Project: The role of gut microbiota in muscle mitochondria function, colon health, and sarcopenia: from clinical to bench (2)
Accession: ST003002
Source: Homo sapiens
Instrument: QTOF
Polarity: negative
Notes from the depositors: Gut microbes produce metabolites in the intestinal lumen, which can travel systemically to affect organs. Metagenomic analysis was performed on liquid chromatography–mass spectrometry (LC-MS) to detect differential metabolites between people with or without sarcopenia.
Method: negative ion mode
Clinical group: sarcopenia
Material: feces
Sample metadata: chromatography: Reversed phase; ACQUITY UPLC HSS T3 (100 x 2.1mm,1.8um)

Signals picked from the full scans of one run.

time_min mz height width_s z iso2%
7.41 533.283 2.4e3 3 1 -
7.46 391.285 4.0e4 3 1 2
7.46 427.261 8.2e3 3 1 27
7.46 783.576 1.9e3 3 1 -
7.46 454.280 1.8e3 3 - -
7.51 389.269 2.2e3 3 1 -
7.51 449.289 1.4e3 3 1 -
7.55 391.285 4.2e4 3 1 3
7.55 427.261 1.0e4 3 1 25
7.55 783.575 2.2e3 2 1 -
7.57 437.240 1.8e4 3 1 3
7.57 61.989 1.3e4 4 - -
7.57 410.221 4.7e3 3 1 28
7.58 374.244 5.6e3 3 1 -
7.58 434.265 3.2e3 3 1 -
7.58 488.236 1.5e3 4 1 -
7.60 225.926 1.4e3 28 - -
7.60 239.128 1.4e3 3 - -
7.64 424.246 1.7e4 3 - -
7.65 389.269 8.5e4 4 1 2
7.65 425.247 7.8e3 3 1 17
7.66 779.545 2.3e4 2 1 10
7.66 449.290 4.9e3 4 1 -
7.66 474.246 1.9e3 4 1 -
7.68 471.241 1.5e4 4 1 5
7.69 157.123 4.6e3 3 - -
7.71 343.248 5.9e3 3 1 -
7.71 59.015 2.4e3 4 - -
7.72 319.204 2.7e3 2 1 29
7.73 473.217 3.7e3 3 1 -
7.74 313.237 4.0e3 3 1 -
7.76 436.336 2.1e3 3 - -
7.79 387.253 1.4e4 3 1 -
7.79 496.301 3.8e3 3 1 -
7.81 438.261 1.6e3 5 1 -
7.84 313.238 3.5e3 3 1 -
7.86 229.181 3.9e3 38 - -
7.87 389.268 2.8e3 4 1 21
7.87 171.139 2.3e3 35 - -
7.89 209.949 4.6e3 18 - -
7.91 484.301 3.0e3 3 1 -
7.91 146.966 1.4e3 208 - -
7.93 265.217 3.6e3 5 1 -
7.95 309.206 1.6e3 4 1 -
7.99 438.262 4.3e4 5 1 2
8.00 453.230 1.4e3 6 1 -
8.00 391.284 1.4e3 3 - -
8.01 451.305 1.5e3 4 1 -
8.08 243.899 4.2e3 34 - -
8.11 451.305 2.0e3 3 1 -
8.12 499.308 2.7e3 9 1 -
8.12 391.284 2.7e3 3 1 -
8.15 315.253 1.9e3 4 1 -
8.15 523.239 1.7e3 4 - -
8.15 438.262 7.8e4 3 1 2
8.15 877.529 3.5e3 2 1 -
8.15 538.186 2.4e3 4 1 -
8.15 241.217 2.0e3 4 1 -
8.20 523.308 2.2e3 7 - -
8.20 245.895 1.6e3 35 - -
8.23 209.948 4.2e3 4 1 16
8.27 323.222 4.3e3 7 1 -
8.29 391.285 1.1e5 4 1 2
8.29 449.242 1.5e3 4 1 35
8.30 783.577 1.4e5 3 1 7
8.30 427.262 8.4e4 4 1 23
8.30 491.209 2.7e4 2 1 5
8.30 454.280 1.6e4 4 1 3
8.30 61.989 1.2e4 7 - -
8.30 476.263 4.2e3 4 1 -
8.30 805.557 2.9e3 3 1 -
8.30 115.921 2.5e3 7 - -
8.30 161.914 1.5e3 6 - -
8.33 279.233 5.4e3 7 - -
8.33 237.222 1.7e3 7 - -
8.33 781.559 1.7e3 3 1 -
8.34 425.245 3.3e3 3 1 -
8.35 536.261 2.4e4 3 1 13
8.35 389.269 6.1e3 3 1 -
8.35 452.264 2.1e3 4 1 -
8.35 521.313 2.1e3 5 1 -
8.35 436.337 1.5e5 4 1 6
8.35 499.332 7.0e4 3 1 6
8.35 873.679 2.2e4 2 1 33
8.35 472.312 3.3e3 4 1 38
8.35 550.328 2.4e3 4 - -
8.36 315.253 1.9e3 3 1 -
8.38 392.170 1.4e3 3 1 -
8.40 551.303 6.3e3 6 1 9
8.45 309.206 2.3e3 4 1 -
8.45 265.216 2.0e3 4 1 -
8.48 243.196 2.5e3 18 1 -
8.48 185.154 2.2e3 17 - -
8.49 385.258 2.8e3 3 1 -
8.49 59.015 1.5e3 5 - -
8.49 449.326 1.4e3 3 - -
8.50 515.303 1.5e3 6 1 -
8.55 243.899 3.4e3 43 - -
8.57 452.277 2.2e3 4 - -
8.61 209.949 2.8e3 15 1 19
